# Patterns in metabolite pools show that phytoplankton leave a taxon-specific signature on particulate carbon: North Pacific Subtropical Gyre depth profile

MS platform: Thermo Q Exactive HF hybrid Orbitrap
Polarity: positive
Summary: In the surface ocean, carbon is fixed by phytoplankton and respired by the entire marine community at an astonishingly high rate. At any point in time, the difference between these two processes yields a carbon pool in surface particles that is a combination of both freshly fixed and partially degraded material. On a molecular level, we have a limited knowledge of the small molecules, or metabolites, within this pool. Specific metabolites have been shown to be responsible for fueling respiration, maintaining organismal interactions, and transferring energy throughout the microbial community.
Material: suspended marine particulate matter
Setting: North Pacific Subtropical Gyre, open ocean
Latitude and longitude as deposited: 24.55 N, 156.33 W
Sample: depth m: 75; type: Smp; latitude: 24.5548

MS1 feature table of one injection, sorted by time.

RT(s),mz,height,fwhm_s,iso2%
102,218.975,4.9e4,4,-
102,213.110,1.3e5,4,-
102,291.168,5.2e4,2,-
103,281.150,1.7e5,5,-
103,279.138,4.5e4,3,-
103,141.984,4.7e4,5,-
103,295.129,3.0e5,5,-
103,163.075,5.2e4,43,-
104,102.092,6.9e5,10,-
104,145.050,6.7e5,1,-
104,129.055,6.0e5,1,-
104,141.047,4.9e5,1,-
104,115.039,4.5e5,2,-
104,113.024,4.4e5,1,-
104,141.055,2.8e5,2,-
104,124.040,2.6e5,1,-
104,126.055,2.1e5,1,-
104,110.522,1.7e5,12,-
104,240.181,1.3e5,2,-
104,133.086,8.6e4,3,-
104,239.149,8.2e4,3,-
104,183.989,7.6e4,29,-
104,197.041,7.2e4,9,-
104,120.981,6.0e4,8,-
104,171.102,5.7e4,3,-
104,193.144,5.3e4,2,-
104,245.136,9.0e4,4,-
104,204.136,6.0e4,2,-
105,201.073,4.7e4,5,-
105,324.156,5.0e4,5,-
105,214.115,6.2e4,3,-
106,99.045,7.1e5,1,-
106,115.039,6.9e5,2,-
106,113.024,4.1e5,1,-
106,171.102,6.6e4,2,-
106,144.066,6.1e4,12,-
106,153.128,5.0e4,44,-
106,333.193,4.8e4,3,-
106,216.096,1.9e5,25,-
106,167.100,6.1e4,3,-
107,183.989,7.5e4,9,-
107,218.139,5.3e4,2,-
107,129.055,6.4e5,1,-
107,141.047,5.9e5,1,-
107,115.039,5.7e5,1,-
107,145.050,5.4e5,1,-
107,113.024,5.1e5,1,-
107,99.045,5.1e5,1,-
107,110.061,4.4e5,1,-
107,126.055,3.3e5,1,-
107,96.045,3.2e5,1,-
107,141.055,2.9e5,4,-
107,124.040,2.7e5,1,-
107,112.076,1.7e5,22,-
107,112.040,1.5e5,2,-
107,139.076,1.3e5,93,-
107,240.181,1.2e5,2,-
107,193.144,1.2e5,6,-
107,238.202,9.5e4,5,-
107,138.055,8.3e4,19,-
107,134.064,7.5e4,11,-
107,136.076,7.4e4,4,-
107,125.082,7.0e4,25,-
107,171.101,6.2e4,2,-
107,151.076,6.1e4,32,-
107,122.060,5.8e4,7,-
107,173.081,5.3e4,12,-
107,215.125,6.2e5,6,-
108,210.019,5.0e4,11,-
108,114.074,3.3e5,4,-
108,120.085,5.2e4,7,-
108,180.575,1.2e5,4,-
108,171.102,6.1e4,4,-
109,373.245,5.1e4,3,-
109,167.093,4.8e4,25,-
110,246.170,2.9e5,4,-
110,279.138,6.7e4,4,-
110,171.124,4.6e4,21,-
110,294.145,4.6e4,4,-
111,123.056,2.7e5,3,-
111,133.076,5.1e4,2,-
111,127.050,1.8e5,2,-
111,197.081,8.9e4,4,-
112,216.095,2.0e5,24,-
112,334.685,1.3e5,3,-
112,259.100,2.8e5,4,-
112,230.660,4.8e4,4,-
112,167.068,7.5e4,4,-
112,278.160,6.2e4,3,-
112,171.102,5.8e4,2,-
113,210.998,7.5e4,6,-
113,324.156,5.7e4,3,-
113,123.056,3.1e5,2,-
113,385.111,1.7e5,3,-
113,180.575,1.3e5,7,-
113,110.522,1.5e5,3,-
113,429.075,5.0e4,2,-
114,407.093,1.3e5,3,-
114,142.052,1.7e5,2,-
114,167.034,6.7e4,8,-
115,109.029,5.9e5,1,-
115,145.050,5.6e5,1,-
115,111.045,3.5e5,2,-
115,115.039,2.8e5,1,-
115,129.055,1.9e5,2,-
115,110.522,1.8e5,1,-
115,157.086,8.9e4,3,-
115,245.161,5.2e4,3,-
115,209.122,5.1e4,2,-
115,97.029,4.7e4,2,-
115,214.115,6.8e4,9,-
115,111.541,4.8e4,13,-
115,333.156,4.7e4,3,-
115,191.090,3.9e5,3,-
115,259.115,2.0e5,3,-
116,208.116,6.9e5,3,-
116,227.079,1.8e5,3,-
116,275.147,1.2e5,4,-
116,237.087,8.9e4,3,-
116,325.140,6.9e4,3,-
116,183.988,5.8e4,2,-
116,237.134,4.9e4,2,-
116,146.060,2.8e5,3,-
116,159.092,1.5e5,3,-
116,110.522,1.5e5,3,-
116,130.065,1.2e5,4,-
116,249.061,9.3e4,3,-
116,221.092,7.9e4,4,-
116,203.082,6.6e4,3,-
116,273.072,4.6e4,2,-
116,144.081,1.2e5,3,-
116,132.081,9.8e4,3,-
116,157.086,7.9e4,3,-
116,170.060,5.6e4,2,-
116,419.153,5.2e4,3,-
117,186.124,5.0e4,33,-
117,253.165,4.8e4,2,-
117,227.176,5.8e4,3,-
117,361.199,5.5e4,3,-
117,181.103,5.5e4,3,-
118,180.575,1.1e5,21,-
119,183.102,1.5e5,9,-
119,175.097,8.0e4,5,-
119,171.102,7.6e4,6,-
119,197.041,6.6e4,5,-
119,193.065,5.3e4,4,-
119,123.056,6.1e5,4,-
119,111.045,4.3e5,2,-
119,145.050,2.8e5,2,-
119,113.024,2.7e5,1,-
119,115.039,2.4e5,2,-
119,129.055,2.1e5,2,-
119,155.107,1.2e5,135,-
119,157.086,1.2e5,3,-
119,141.055,1.0e5,2,-
119,173.081,9.9e4,5,-
119,143.034,8.7e4,3,-
119,173.117,6.8e4,4,-
119,187.133,5.6e4,6,-
119,144.066,5.4e4,16,-
119,240.181,5.3e4,4,-
119,318.203,5.5e4,4,-
119,190.119,4.7e4,15,-
120,101.035,6.3e4,136,-
120,109.029,3.9e5,1,-
120,153.055,4.7e4,3,-
121,110.522,1.7e5,4,-
121,343.714,9.3e4,4,-
121,415.231,5.1e4,2,-
122,157.086,7.9e4,2,-
122,208.575,5.3e4,6,-
122,141.091,2.1e5,10,-
122,210.019,4.5e4,4,-
124,113.024,6.3e5,1,-
124,129.055,6.3e5,1,-
124,145.050,6.1e5,1,-
124,99.045,5.1e5,1,-
124,115.039,4.7e5,1,-
124,124.040,2.6e5,1,-
124,126.055,2.1e5,1,-
124,97.029,1.3e5,2,-
124,139.087,5.7e4,35,-
124,125.082,5.1e4,27,-
124,213.160,4.8e4,25,-
124,308.161,8.0e4,4,-
124,347.132,4.7e4,3,-
124,216.096,1.8e5,19,-
124,157.086,1.0e5,2,-
124,159.102,9.1e4,5,-
124,171.102,8.6e4,7,-
124,303.142,8.5e4,3,-
124,214.064,7.3e4,31,-
124,185.117,6.2e4,25,-
124,417.137,5.7e4,12,-
124,213.283,5.2e4,12,-
124,214.901,5.0e4,4,-
124,326.218,4.7e4,2,-
125,328.197,1.8e5,4,-
125,288.192,6.6e4,5,-
125,349.184,3.4e5,3,-
125,340.197,1.4e5,3,-
125,372.260,1.3e5,3,-
125,302.208,7.5e4,4,-
125,295.139,7.5e4,4,-
126,333.152,6.8e5,4,-
126,317.121,4.6e5,3,-
126,344.228,3.0e5,3,-
126,327.202,1.9e5,3,-
126,356.228,1.3e5,4,-
126,312.166,9.9e4,4,-
126,203.139,5.8e4,2,-
126,142.052,1.6e5,13,-
126,377.145,5.4e4,13,-
126,311.170,1.1e5,3,-
126,263.143,7.5e4,5,-
127,122.060,4.9e4,7,-
127,171.102,6.6e4,4,-
128,298.097,7.5e5,3,6
128,314.092,2.1e5,3,-
128,275.113,1.5e5,10,-
128,332.218,7.8e4,5,-
128,315.105,8.3e4,11,-
128,338.171,6.9e4,5,-
128,127.050,1.7e5,1,-
128,185.965,9.6e4,2,-
128,174.957,8.5e4,28,-
128,157.086,7.2e4,4,-
128,132.531,5.1e4,2,-
128,133.975,4.7e4,5,-
129,124.041,5.2e5,7,-
129,110.522,2.2e5,8,-
129,282.116,8.3e4,4,-
129,227.089,9.5e4,3,-
129,136.076,8.1e4,5,-
129,363.163,7.3e4,3,-
130,358.208,5.8e4,2,-
130,204.088,1.0e5,4,-
130,393.174,6.4e4,9,-
130,171.102,5.7e4,6,-
130,111.045,6.5e5,1,-
130,109.029,4.1e5,2,-
130,129.055,1.9e5,2,-
130,141.055,7.1e4,3,-
131,227.176,9.8e4,4,-
132,142.052,1.3e5,6,-
132,368.182,4.7e4,4,-
132,97.515,4.6e4,3,-
133,265.155,6.0e4,5,-
133,302.208,6.8e4,5,-
134,120.981,9.6e4,3,-
134,120.045,5.0e4,5,-
134,360.163,4.6e4,4,-
134,146.129,6.5e4,140,-
135,129.055,1.9e5,2,-
135,266.160,1.0e5,4,-
135,269.100,6.4e4,6,-
135,271.115,5.0e5,4,-
135,185.965,1.3e5,1,-
135,294.192,1.1e5,3,-
135,229.107,8.7e4,9,-
135,117.960,6.3e4,16,-
135,338.181,5.7e4,3,-
136,231.116,7.4e5,1,-
136,115.039,6.9e5,1,-
136,99.045,5.3e5,1,-
136,113.024,4.9e5,1,-
136,249.134,2.6e5,4,-
136,124.039,2.0e5,1,-
136,200.973,1.9e5,3,-
136,141.055,1.9e5,3,-
136,200.038,1.8e5,3,-
136,126.055,1.3e5,3,-
136,117.055,1.2e5,3,-
136,97.029,1.1e5,3,-
136,171.102,1.0e5,2,-
136,157.086,1.0e5,9,-
136,138.055,9.3e4,9,-
136,240.181,9.1e4,3,-
136,175.097,8.7e4,3,-
136,186.076,8.2e4,4,-
136,153.055,7.3e4,7,-
136,237.075,6.3e4,8,-
136,151.112,5.9e4,14,-
136,239.149,5.7e4,4,-
136,185.081,5.1e4,6,-
136,211.097,4.9e4,7,-
136,151.076,4.7e4,7,-
136,152.033,4.7e4,6,-
136,217.107,4.6e4,3,-
137,109.029,3.3e5,1,-
138,142.052,1.0e5,6,-
138,245.186,3.5e5,6,-
138,291.168,5.1e4,2,-
139,110.522,2.5e5,8,-
139,100.087,5.7e5,167,-
139,111.045,3.4e5,2,-
139,113.024,2.9e5,1,-
139,127.050,2.6e5,26,-
139,171.102,8.8e4,5,-
139,157.086,8.7e4,2,-
139,137.065,6.4e4,13,-
139,142.086,4.7e4,13,-
140,180.574,9.1e4,3,-
140,246.955,7.8e4,2,-
140,167.999,1.7e5,2,-
140,185.965,1.4e5,2,-
140,244.958,1.2e5,2,-
140,111.522,6.1e4,9,-
140,352.187,6.1e4,4,-
140,215.983,5.7e4,13,-
140,99.014,5.6e4,20,-
140,132.531,5.3e4,6,-
140,133.975,5.0e4,7,-
140,113.017,4.6e4,3,-
140,147.100,2.8e5,1,-
140,373.098,1.0e5,6,-
141,371.132,5.0e4,7,-
141,180.120,6.1e4,2,-
141,104.090,5.6e4,101,-
142,166.136,5.4e5,3,-
142,197.122,1.6e5,3,-
142,157.086,7.0e4,2,-
142,181.127,3.1e5,4,-
142,164.101,1.3e5,3,-
142,142.052,1.1e5,9,-
142,133.086,7.7e4,5,-
142,134.094,7.1e4,3,-
142,164.126,2.8e5,3,-
142,180.575,7.6e4,8,-
142,163.117,6.4e4,3,-
143,97.515,5.0e4,11,-
144,216.095,1.7e5,14,-
144,295.165,1.1e5,6,-
144,320.171,7.9e4,4,-
144,175.535,4.6e4,16,-
144,109.029,2.3e5,1,-
144,118.050,2.0e5,150,-
144,104.035,1.5e5,121,-
144,129.055,1.1e5,3,-
144,173.092,8.6e4,105,-
144,128.043,7.9e4,2,-
144,111.522,6.6e4,12,-
144,193.063,5.6e4,18,-
144,111.541,5.5e4,5,-
144,200.991,5.4e4,20,-
144,153.066,5.0e4,10,-
144,197.117,4.5e4,7,-
144,171.138,3.1e5,8,-
144,189.149,2.4e5,8,-
144,211.131,6.3e4,4,-
144,147.067,5.5e4,9,-
144,225.991,5.1e4,7,-
145,347.168,9.5e4,4,-
145,171.102,5.2e4,2,-
146,141.047,4.0e5,2,-
146,137.065,6.8e4,4,-
146,92.035,1.1e5,157,-
146,171.102,6.0e4,3,-
147,216.095,1.9e5,40,-
147,142.004,7.2e4,143,-
147,119.086,5.8e4,133,-
147,180.096,5.3e4,108,-
147,159.560,4.5e4,4,-
147,217.089,2.6e5,148,-
147,265.155,2.0e5,5,-
148,185.965,1.4e5,1,-
148,244.958,7.9e4,2,-
148,217.107,5.4e4,15,-
148,197.048,4.7e4,8,-
148,153.128,7.0e4,18,-
149,135.117,6.1e4,14,-
149,142.052,1.1e5,6,-
149,171.102,6.5e4,2,-
150,152.057,1.6e5,4,-
151,143.082,2.3e5,155,-
151,157.109,5.9e4,142,-
151,152.042,4.7e4,5,-
151,160.097,4.5e4,3,-
151,120.024,4.7e4,71,-
151,125.082,4.7e4,28,-
151,186.124,5.2e4,72,-
151,393.291,5.0e4,34,-
151,213.283,4.9e4,7,-
151,214.901,4.5e4,3,-
152,94.546,2.9e5,8,-
152,170.093,2.6e5,154,-
152,156.113,9.6e4,169,-
152,142.052,1.0e5,3,-
152,180.575,8.8e4,10,-
152,213.160,4.9e4,39,-
152,107.061,8.0e4,167,-
152,105.066,5.9e4,121,-
153,184.108,8.9e4,90,-
153,185.140,8.5e4,151,-
153,197.104,2.4e5,154,-
153,139.982,7.8e4,173,-
154,231.116,6.3e5,2,-
154,104.071,4.5e5,168,-
154,145.050,2.1e5,2,-
154,259.148,2.1e5,55,-
